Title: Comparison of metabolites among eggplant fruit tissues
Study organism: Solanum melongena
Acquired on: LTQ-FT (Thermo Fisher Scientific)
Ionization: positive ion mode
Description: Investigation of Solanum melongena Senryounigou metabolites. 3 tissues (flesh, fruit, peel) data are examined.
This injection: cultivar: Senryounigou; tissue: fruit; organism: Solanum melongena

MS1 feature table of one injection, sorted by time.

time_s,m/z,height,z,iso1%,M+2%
3223,810.324,5.3e2,-,-,-
3226,898.631,2.5e3,-,-,-
3226,469.354,1.5e3,-,-,-
3226,1101.830,1.1e3,-,-,-
3226,1124.824,1.1e3,-,-,-
3226,188.017,9.1e2,-,-,-
3226,569.806,7.2e2,-,-,-
3228,435.781,1.2e3,-,-,-
3228,1109.665,9.0e2,-,-,-
3228,435.791,6.5e2,-,-,-
3231,379.027,6.1e2,-,-,-
3234,1040.481,1.1e3,-,-,-
3237,540.947,1.0e3,-,-,-
3237,739.512,9.9e2,-,-,-
3237,899.636,9.1e2,-,-,-
3237,117.589,6.9e2,-,-,-
3237,282.265,6.1e2,-,-,-
3237,377.046,6.0e2,-,-,-
3240,1123.591,2.6e3,-,-,-
3240,282.273,1.6e3,-,-,-
3240,1132.569,1.1e3,-,-,-
3240,561.834,9.0e2,-,-,-
3240,379.032,6.5e2,-,-,-
3242,282.282,2.6e3,-,-,-
3242,377.031,7.7e2,-,-,-
3242,1104.705,7.4e2,-,-,-
3242,765.542,7.1e2,-,-,-
3242,569.827,7.0e2,-,-,-
3245,1124.512,2.3e3,-,-,-
3245,282.268,1.2e3,-,-,-
3245,282.288,9.2e2,-,-,-
3245,695.500,8.8e2,-,-,-
3245,435.802,8.8e2,-,-,-
3245,561.839,8.3e2,-,-,-
3245,1140.483,6.4e2,-,-,-
3248,726.508,1.5e3,-,-,-
3248,810.942,8.5e2,-,-,-
3248,1120.694,8.4e2,-,-,-
3248,1119.656,5.1e2,-,-,-
3250,540.947,1.3e3,-,-,-
